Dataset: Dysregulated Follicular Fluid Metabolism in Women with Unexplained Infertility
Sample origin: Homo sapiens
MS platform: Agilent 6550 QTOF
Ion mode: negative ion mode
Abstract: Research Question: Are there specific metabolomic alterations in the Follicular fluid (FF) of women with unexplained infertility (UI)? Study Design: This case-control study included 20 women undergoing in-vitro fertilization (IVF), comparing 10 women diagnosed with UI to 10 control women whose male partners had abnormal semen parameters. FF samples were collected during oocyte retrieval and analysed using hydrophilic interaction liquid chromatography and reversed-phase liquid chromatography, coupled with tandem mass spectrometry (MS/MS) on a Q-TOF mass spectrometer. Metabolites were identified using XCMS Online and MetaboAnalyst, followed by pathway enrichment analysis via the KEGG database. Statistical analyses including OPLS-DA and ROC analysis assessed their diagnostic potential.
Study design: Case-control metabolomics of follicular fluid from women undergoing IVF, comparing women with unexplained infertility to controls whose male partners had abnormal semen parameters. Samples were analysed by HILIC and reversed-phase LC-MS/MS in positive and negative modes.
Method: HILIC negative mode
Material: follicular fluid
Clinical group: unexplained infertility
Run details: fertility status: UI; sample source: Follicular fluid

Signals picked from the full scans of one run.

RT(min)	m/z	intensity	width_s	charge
3.79	170.987	4.2e2	20	-
3.79	170.893	3.2e2	9	-
3.81	115.039	8.5e2	32	-
3.81	148.946	3.7e2	7	-
3.81	179.055	3.0e2	8	-
3.83	184.950	4.6e2	9	-
3.83	176.827	2.9e2	10	-
3.86	247.041	7.3e2	18	-
3.86	202.802	6.8e2	24	-
3.86	167.836	4.1e2	9	-
3.88	148.950	5.1e2	14	-
3.91	285.071	5.1e2	58	-
3.91	186.872	5.0e2	23	-
3.91	116.928	4.9e2	33	-
3.91	228.959	4.1e2	23	-
3.93	154.974	4.7e2	13	-
3.93	161.948	4.5e2	15	-
3.95	175.959	3.8e2	7	-
3.96	146.961	4.3e2	10	-
3.96	256.821	3.4e2	7	-
3.96	246.994	3.4e2	7	-
3.98	180.974	7.9e2	33	-
4.00	179.841	1.0e3	24	-
4.00	121.029	4.8e2	17	-
4.00	149.045	4.8e2	10	-
4.00	263.848	4.3e2	10	-
4.00	143.868	3.7e2	8	-
4.01	255.231	5.9e2	7	-
4.05	254.989	6.1e2	11	-
4.07	130.965	7.5e2	17	-
4.07	181.838	6.4e2	38	-
4.08	223.840	9.0e2	11	-
4.08	220.845	3.8e2	8	-
4.10	152.978	4.9e2	16	-
4.12	141.869	6.0e2	13	-
4.12	206.971	5.5e2	9	-
4.15	120.900	4.5e2	9	-
4.15	146.025	4.4e2	12	-
4.15	127.003	2.4e2	9	-
4.18	169.898	5.6e2	10	-
4.18	256.986	4.0e2	15	-
4.20	176.995	5.7e2	11	-
4.20	248.973	5.3e2	18	-
4.20	176.044	4.2e2	20	-
4.20	210.999	3.0e2	10	-
4.22	223.007	8.9e2	17	-
4.22	236.998	8.8e2	24	-
4.22	419.048	6.0e2	13	-
4.22	161.856	5.7e2	6	-
4.22	130.051	3.5e2	16	-
4.22	259.129	3.3e2	8	-
4.25	208.984	9.9e2	24	-
4.25	247.034	9.8e2	13	-
4.25	192.988	6.9e2	10	-
4.25	238.998	5.3e2	10	-
4.25	292.987	5.1e2	9	-
4.25	264.992	4.3e2	13	-
4.25	535.074	3.7e2	12	-
4.27	313.052	6.3e2	13	-
4.27	255.234	6.0e2	25	-
4.27	238.085	4.3e2	11	-
4.29	293.034	8.4e2	13	-
4.29	162.948	6.8e2	22	-
4.29	208.045	3.1e2	9	-
4.30	187.978	8.9e2	13	-
4.30	364.994	8.3e2	11	-
4.30	243.969	6.7e2	24	-
4.30	119.915	6.2e2	21	-
4.30	217.001	6.1e2	12	-
4.30	188.913	6.1e2	14	-
4.30	244.984	5.0e2	12	-
4.30	366.991	3.5e2	7	-
4.30	349.015	3.3e2	13	-
4.32	319.058	8.5e2	67	-
4.32	178.993	7.5e2	17	-
4.32	119.035	6.5e2	12	-
4.32	186.915	5.0e2	20	-
4.34	375.019	6.2e2	8	-
4.34	240.971	6.1e2	12	-
4.34	238.994	4.8e2	8	-
4.34	214.993	4.6e2	12	-
4.34	188.951	4.3e2	7	-
4.34	154.991	4.1e2	22	-
4.34	222.016	4.1e2	8	-
4.35	425.062	4.1e2	22	-
4.35	300.990	3.8e2	9	-
4.35	317.000	3.6e2	7	-
4.38	204.993	1.1e3	20	-
4.38	163.002	6.8e2	36	-
4.38	228.984	4.5e2	5	-
4.38	137.024	4.2e2	26	-
4.40	210.951	6.9e2	26	-
4.40	180.918	5.9e2	17	-
4.40	169.899	5.5e2	27	-
4.40	182.948	4.8e2	11	-
4.42	130.050	5.9e2	20	-
4.42	314.985	5.4e2	20	-
4.45	118.029	9.9e2	62	-
4.45	172.976	7.7e2	28	-
4.45	116.995	6.4e2	41	-
4.45	207.931	5.4e2	27	-
4.45	300.051	4.7e2	15	-
4.45	411.654	3.9e2	11	-
4.45	122.025	3.0e2	10	-
4.47	177.000	6.2e2	9	-
4.47	146.025	2.7e2	15	-
4.49	162.020	7.8e2	28	-
4.49	179.056	6.2e2	15	-
4.49	210.948	6.1e2	14	-
4.49	180.990	5.3e2	11	-
4.49	182.989	3.6e2	22	-
4.50	161.842	7.9e2	25	-
4.50	356.996	3.4e2	13	-
4.50	111.009	3.0e2	16	-
4.54	161.856	7.8e2	11	-
4.54	154.930	5.1e2	9	-
4.54	188.998	4.9e2	17	-
4.54	146.938	3.9e2	21	-
4.55	158.980	6.8e2	17	-
4.55	180.978	4.4e2	9	-
4.55	121.030	3.2e2	11	-
4.55	161.947	2.8e2	10	-
4.59	256.984	4.6e2	30	-
4.59	379.070	2.9e2	10	-
4.60	362.996	3.4e2	21	-
4.64	146.867	6.1e2	48	-
4.64	192.990	5.8e2	5	-
4.64	338.992	4.4e2	16	-
4.64	194.989	4.0e2	13	-
4.64	176.045	3.7e2	27	-
4.67	144.869	8.0e2	8	-
4.67	232.984	4.9e2	7	-
4.67	318.981	4.5e2	15	-
4.69	171.897	4.4e2	14	-
4.69	155.868	4.2e2	27	-
4.71	132.996	8.1e2	69	-
4.71	163.000	5.3e2	10	-
4.71	258.999	3.5e2	9	-
4.72	154.900	9.3e2	36	-
4.74	218.986	6.8e2	17	-
4.74	356.979	3.7e2	7	-
4.76	245.092	1.0e3	68	-
4.76	163.003	5.9e2	8	-
4.76	202.801	5.3e2	7	-
4.77	161.842	8.6e2	7	-
4.77	111.007	3.3e2	11	-
4.79	282.979	4.4e2	9	-
4.79	228.964	3.7e2	6	-
4.79	134.892	3.2e2	11	-
4.81	146.984	4.8e2	11	-
4.81	143.866	4.2e2	19	-
4.84	156.895	6.1e2	47	-
4.84	133.012	5.1e2	12	-
4.84	223.001	3.6e2	10	-
4.86	165.040	8.5e2	17	-
4.86	206.972	5.8e2	19	-
4.86	141.868	5.7e2	36	-
4.86	253.826	4.8e2	10	-
4.86	256.824	3.2e2	12	-
4.88	201.057	7.7e2	19	-
4.88	227.902	6.2e2	12	-
4.88	130.051	5.8e2	15	-
4.88	220.986	4.5e2	25	-
4.89	166.922	1.1e3	5	-
4.89	248.975	6.7e2	24	-
4.89	144.869	5.3e2	15	-
4.89	491.051	2.8e2	9	-
4.91	169.834	5.9e2	39	-
4.91	229.900	4.6e2	12	-
4.91	363.049	4.3e2	13	-
4.93	285.071	5.8e2	44	-
4.93	247.041	3.4e2	17	-
4.94	116.995	7.6e2	15	-
4.94	319.053	6.3e2	15	-
4.94	237.091	5.2e2	42	-
4.94	296.995	3.5e2	7	-
4.94	302.989	3.0e2	9	-
4.96	145.931	5.8e2	28	-
4.98	261.813	4.0e2	26	-
4.99	180.977	5.3e2	10	-
4.99	198.955	2.9e2	7	-
5.01	180.972	6.7e2	19	-
5.01	165.838	6.0e2	29	-
5.01	363.041	4.9e2	10	-
5.01	254.987	4.4e2	17	-
5.01	113.024	4.1e2	42	-
5.04	115.040	7.7e2	16	-
5.04	171.020	5.2e2	14	-
5.04	122.024	3.4e2	13	-
5.06	489.243	6.6e2	45	-
5.06	258.819	4.9e2	30	-
5.06	146.938	4.3e2	10	-
5.08	245.089	5.8e2	6	-
5.08	192.991	4.7e2	20	-
5.09	167.022	4.6e2	24	-
5.09	209.834	4.1e2	25	-
5.11	170.988	5.3e2	68	-
5.11	133.013	5.0e2	8	-
5.13	162.018	5.6e2	24	-
5.13	202.802	5.6e2	34	-
